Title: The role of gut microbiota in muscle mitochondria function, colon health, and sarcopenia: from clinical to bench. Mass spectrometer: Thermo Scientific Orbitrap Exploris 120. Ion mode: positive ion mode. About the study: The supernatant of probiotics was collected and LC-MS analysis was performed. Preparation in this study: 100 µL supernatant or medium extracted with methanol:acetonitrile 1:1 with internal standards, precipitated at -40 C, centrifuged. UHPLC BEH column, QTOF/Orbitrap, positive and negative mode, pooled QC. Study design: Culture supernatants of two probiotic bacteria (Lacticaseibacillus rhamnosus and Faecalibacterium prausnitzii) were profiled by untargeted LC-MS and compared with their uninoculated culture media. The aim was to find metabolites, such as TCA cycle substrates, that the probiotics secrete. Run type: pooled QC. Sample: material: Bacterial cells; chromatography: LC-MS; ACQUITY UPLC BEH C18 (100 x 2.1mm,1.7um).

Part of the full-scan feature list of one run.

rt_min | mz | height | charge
4.62 | 731.8 | 8.9e5 | -
4.62 | 732.3 | 8.0e5 | -
4.62 | 785.8 | 7.5e5 | 1
4.62 | 646.3 | 7.5e5 | -
4.62 | 743.4 | 7.0e5 | -
4.62 | 786.3 | 6.8e5 | -
4.62 | 742.9 | 6.7e5 | -
4.62 | 836.4 | 5.8e5 | -
4.62 | 646.8 | 4.6e5 | -
4.63 | 911.4 | 3.8e6 | 1
4.63 | 911.9 | 3.7e6 | 1
4.63 | 266.2 | 3.1e6 | 1
4.63 | 451.7 | 1.9e6 | -
4.63 | 919.9 | 1.8e6 | 1
4.63 | 675.3 | 1.7e6 | -
4.63 | 623.2 | 1.5e6 | -
4.63 | 920.4 | 1.5e6 | 1
4.63 | 396.2 | 1.3e6 | -
4.63 | 675.8 | 1.2e6 | 1
4.63 | 840.9 | 1.0e6 | 1
4.63 | 841.4 | 9.5e5 | -
4.63 | 718.8 | 9.2e5 | 1
4.63 | 922.9 | 8.9e5 | -
4.63 | 922.4 | 8.8e5 | 1
4.63 | 719.3 | 7.6e5 | -
4.63 | 452.2 | 7.5e5 | -
4.63 | 817.4 | 7.3e5 | 1
4.63 | 943.1 | 6.8e5 | -
4.63 | 471.2 | 5.7e5 | -
4.63 | 942.8 | 5.5e5 | 1
4.63 | 396.7 | 5.1e5 | -
4.63 | 817.9 | 5.0e5 | -
4.64 | 657.3 | 2.2e6 | 1
4.64 | 683.8 | 1.4e6 | 1
4.64 | 333.2 | 1.3e6 | -
4.64 | 473.2 | 1.1e6 | -
4.64 | 507.7 | 1.1e6 | 1
4.64 | 684.3 | 9.1e5 | -
4.64 | 750.3 | 6.1e5 | -
4.64 | 508.2 | 5.9e5 | 1
4.64 | 335.2 | 5.8e5 | -
4.64 | 1010.4 | 5.1e5 | -
4.64 | 473.7 | 5.0e5 | -
4.65 | 878.9 | 1.7e6 | 1
4.65 | 879.4 | 1.4e6 | -
4.65 | 750.9 | 1.4e6 | -
4.65 | 751.4 | 1.0e6 | 1
4.65 | 1018.9 | 8.9e5 | 1
4.65 | 1019.4 | 8.7e5 | -
4.65 | 847.9 | 6.2e5 | 1
4.66 | 303.2 | 1.9e6 | -
4.66 | 706.2 | 1.6e6 | -
4.66 | 436.2 | 1.4e6 | -
4.66 | 950.9 | 8.8e5 | 1
4.66 | 411.7 | 8.5e5 | -
4.66 | 507.3 | 6.4e5 | -
4.67 | 589.8 | 6.2e6 | 1
4.67 | 590.3 | 4.0e6 | -
4.67 | 483.2 | 3.9e6 | 1
4.67 | 203.1 | 3.2e6 | 1
4.67 | 411.2 | 1.7e6 | -
4.67 | 483.7 | 1.7e6 | -
4.67 | 994.8 | 1.4e6 | -
4.67 | 791.4 | 1.2e6 | 1
4.67 | 951.4 | 1.0e6 | 1
4.67 | 436.7 | 7.6e5 | -
4.67 | 686.7 | 7.1e5 | 1
4.67 | 1054.0 | 7.0e5 | -
4.67 | 872.4 | 7.0e5 | -
4.67 | 456.2 | 6.0e5 | -
4.67 | 1053.5 | 5.8e5 | 1
4.67 | 871.4 | 5.2e5 | -
4.67 | 687.3 | 4.9e5 | 1
4.67 | 845.8 | 4.9e5 | -
4.67 | 1022.5 | 4.7e5 | -
4.67 | 692.3 | 4.6e5 | -
4.67 | 691.8 | 4.6e5 | 1
4.68 | 880.9 | 3.4e6 | 1
4.68 | 819.4 | 1.5e6 | 1
4.68 | 994.5 | 1.5e6 | -
4.68 | 819.1 | 1.3e6 | 1
4.68 | 819.7 | 9.9e5 | -
4.68 | 1059.4 | 9.9e5 | -
4.68 | 994.2 | 9.6e5 | 1
4.68 | 1058.9 | 8.3e5 | 1
4.68 | 687.0 | 7.8e5 | -
4.68 | 791.9 | 7.7e5 | -
4.68 | 1104.0 | 4.9e5 | 1
4.68 | 1103.5 | 4.8e5 | 1
4.70 | 880.4 | 3.7e6 | 1
4.70 | 564.3 | 8.0e5 | -
4.70 | 707.2 | 6.5e5 | 1
4.70 | 748.8 | 5.4e5 | -
4.70 | 475.8 | 4.7e5 | -
4.71 | 823.4 | 2.1e6 | 1
4.71 | 823.9 | 1.8e6 | 1
4.71 | 517.3 | 1.5e6 | 1
4.71 | 561.8 | 1.5e6 | -
4.71 | 562.3 | 8.1e5 | -
4.71 | 549.2 | 7.8e5 | -
4.71 | 259.2 | 7.8e5 | -
4.71 | 568.9 | 7.5e5 | -
4.71 | 549.6 | 6.3e5 | -
4.71 | 852.9 | 6.2e5 | -
4.71 | 569.3 | 6.1e5 | -
4.71 | 961.4 | 5.4e5 | -
4.71 | 853.4 | 4.8e5 | -
4.71 | 961.9 | 4.8e5 | -
4.72 | 730.3 | 4.4e6 | -
4.72 | 730.0 | 4.2e6 | 1
4.72 | 730.7 | 2.6e6 | -
4.72 | 464.7 | 8.8e5 | -
4.72 | 679.8 | 6.1e5 | 1
4.72 | 680.3 | 4.7e5 | -
4.73 | 784.4 | 1.4e6 | 1
4.73 | 784.7 | 8.0e5 | 1
4.74 | 133.1 | 2.5e6 | 1
4.74 | 670.8 | 1.3e6 | 1
4.74 | 504.2 | 9.8e5 | -
4.74 | 671.3 | 9.3e5 | -
4.74 | 291.2 | 6.7e5 | -
4.74 | 340.2 | 5.4e5 | -
4.74 | 786.4 | 5.1e5 | 1
4.74 | 504.7 | 4.6e5 | -
4.75 | 747.9 | 1.8e6 | 1
4.75 | 748.4 | 1.5e6 | -
4.75 | 427.7 | 7.2e5 | -
4.75 | 115.1 | 6.1e5 | -
4.75 | 546.3 | 5.7e5 | -
4.76 | 442.7 | 2.4e6 | 1
4.76 | 443.2 | 1.2e6 | -
4.76 | 652.6 | 1.0e6 | -
4.76 | 638.3 | 9.3e5 | -
4.76 | 638.8 | 7.0e5 | -
4.76 | 709.4 | 6.6e5 | -
4.76 | 653.3 | 6.2e5 | -
4.76 | 369.7 | 5.9e5 | -
4.76 | 497.9 | 5.5e5 | -
4.76 | 674.8 | 5.2e5 | -
4.76 | 515.3 | 5.2e5 | -
4.76 | 759.7 | 4.7e5 | -
4.77 | 508.2 | 5.7e5 | -
4.77 | 264.2 | 5.5e5 | -
4.79 | 238.2 | 8.9e5 | -
4.79 | 896.4 | 6.9e5 | -
4.79 | 163.1 | 6.2e5 | -
4.79 | 896.9 | 6.0e5 | -
4.80 | 157.1 | 1.9e6 | -
4.80 | 713.9 | 1.2e6 | -
4.80 | 806.4 | 8.7e5 | -
4.80 | 714.4 | 7.1e5 | -
4.80 | 268.2 | 6.4e5 | -
4.80 | 70.1 | 4.9e5 | -
4.80 | 535.3 | 4.6e5 | -
4.81 | 158.1 | 5.4e6 | 1
4.81 | 116.1 | 3.4e6 | -
4.81 | 523.3 | 1.9e6 | 1
4.81 | 224.1 | 1.3e6 | -
4.81 | 697.4 | 8.4e5 | 1
4.81 | 609.1 | 8.1e5 | -
4.81 | 805.7 | 7.7e5 | -
4.81 | 621.3 | 7.5e5 | -
4.81 | 371.2 | 7.4e5 | 1
4.81 | 254.1 | 7.0e5 | -
4.81 | 608.6 | 6.9e5 | -
4.81 | 292.2 | 6.5e5 | -
4.81 | 112.1 | 6.4e5 | -
4.81 | 806.1 | 6.1e5 | -
4.81 | 904.4 | 5.9e5 | 1
4.81 | 865.1 | 4.6e5 | -
4.82 | 197.1 | 1.3e6 | -
4.82 | 811.1 | 1.0e6 | -
4.82 | 266.7 | 9.0e5 | -
4.82 | 811.7 | 8.8e5 | -
4.82 | 795.4 | 6.1e5 | -
4.82 | 219.1 | 4.9e5 | -
4.83 | 811.4 | 1.0e6 | -
4.83 | 608.8 | 7.7e5 | -
4.83 | 816.8 | 4.8e5 | -
4.84 | 612.8 | 5.7e5 | -
4.84 | 239.1 | 5.3e5 | -
4.85 | 328.2 | 8.3e5 | -
4.85 | 612.3 | 7.6e5 | -
4.85 | 447.9 | 6.4e5 | -
4.85 | 817.1 | 4.9e5 | -
4.86 | 252.1 | 2.5e6 | 1
4.86 | 101.1 | 4.8e5 | -
4.87 | 129.1 | 3.3e6 | -
4.87 | 169.1 | 7.6e5 | -
4.89 | 358.2 | 6.6e5 | -
4.89 | 314.2 | 5.7e5 | -
4.90 | 491.8 | 2.4e6 | -
4.90 | 344.2 | 1.8e6 | -
4.90 | 374.2 | 6.9e5 | -
4.90 | 418.2 | 4.8e5 | -
4.90 | 467.9 | 4.7e5 | -
4.92 | 497.6 | 1.4e6 | -
4.92 | 492.3 | 1.2e6 | -
4.92 | 497.9 | 9.0e5 | -
4.92 | 165.6 | 8.0e5 | -
4.92 | 399.2 | 6.4e5 | -
4.92 | 128.1 | 6.0e5 | -
4.93 | 830.7 | 7.1e5 | -
4.93 | 831.1 | 4.9e5 | -
4.93 | 830.9 | 4.8e5 | -
4.94 | 834.6 | 1.4e6 | 1
4.94 | 834.9 | 1.2e6 | -
4.94 | 834.4 | 9.7e5 | 1
4.94 | 835.1 | 9.1e5 | -
4.94 | 838.4 | 8.6e5 | 1
4.94 | 302.2 | 6.2e5 | -
4.94 | 477.8 | 5.9e5 | -
4.94 | 194.1 | 5.6e5 | -
4.94 | 222.7 | 5.6e5 | -
4.94 | 285.7 | 5.4e5 | -
4.95 | 838.6 | 1.7e6 | 1
4.95 | 838.9 | 1.5e6 | 1
4.95 | 416.3 | 7.2e5 | -
4.95 | 839.1 | 6.7e5 | 1
4.95 | 208.7 | 6.0e5 | -
4.96 | 332.2 | 5.7e5 | -
4.97 | 251.2 | 1.1e6 | -
4.97 | 260.2 | 6.9e5 | -
4.97 | 379.2 | 5.8e5 | 1
4.99 | 243.1 | 9.2e5 | -
4.99 | 185.1 | 6.8e5 | -
5.00 | 161.1 | 2.5e6 | -
5.00 | 256.2 | 1.0e6 | -
5.00 | 511.3 | 8.2e5 | 1
5.00 | 257.1 | 7.0e5 | -
5.00 | 214.6 | 4.9e5 | -
5.01 | 386.2 | 7.7e5 | -
5.02 | 270.2 | 2.4e6 | 1
5.02 | 207.6 | 1.5e6 | -
5.02 | 414.2 | 1.3e6 | 1
5.02 | 341.2 | 9.1e5 | 1
5.02 | 301.7 | 8.0e5 | -
5.02 | 270.7 | 6.4e5 | -
5.03 | 187.1 | 6.7e5 | -
5.03 | 215.6 | 6.2e5 | -
5.04 | 246.2 | 4.0e6 | -
5.04 | 221.6 | 9.1e5 | -
5.05 | 356.7 | 2.6e6 | -
5.05 | 285.2 | 5.9e5 | -
5.05 | 201.6 | 4.9e5 | -
5.06 | 369.7 | 5.7e5 | -
5.08 | 179.1 | 2.3e6 | -
5.08 | 343.7 | 6.3e5 | -
5.08 | 250.1 | 4.7e5 | -
5.09 | 277.7 | 6.5e5 | -
5.09 | 577.8 | 5.3e5 | 1
5.10 | 338.2 | 5.1e5 | 1
5.10 | 222.1 | 4.7e5 | -
5.11 | 398.2 | 4.9e6 | 1
5.11 | 398.7 | 1.9e6 | 1
5.13 | 369.2 | 2.3e6 | 1
5.14 | 337.2 | 3.5e6 | -
5.14 | 234.1 | 7.3e5 | -
5.14 | 249.2 | 6.4e5 | -
5.15 | 286.2 | 7.2e5 | 1
5.15 | 318.1 | 7.1e5 | -
5.16 | 152.1 | 3.7e6 | -
5.16 | 313.2 | 1.9e6 | -
5.16 | 302.2 | 1.0e6 | -
5.16 | 280.1 | 9.9e5 | 1
5.16 | 276.1 | 8.8e5 | 1
5.16 | 313.7 | 6.1e5 | -
5.16 | 262.1 | 4.7e5 | 1
5.18 | 118.1 | 2.8e6 | -
5.18 | 294.2 | 2.2e6 | 1
5.18 | 235.1 | 1.4e6 | -
5.18 | 328.1 | 7.9e5 | -
5.18 | 496.8 | 7.8e5 | 1
5.18 | 157.6 | 5.7e5 | -
5.18 | 247.1 | 4.9e5 | -
5.20 | 233.1 | 9.6e5 | -
5.20 | 214.0 | 5.7e5 | -
5.23 | 156.1 | 1.2e6 | -
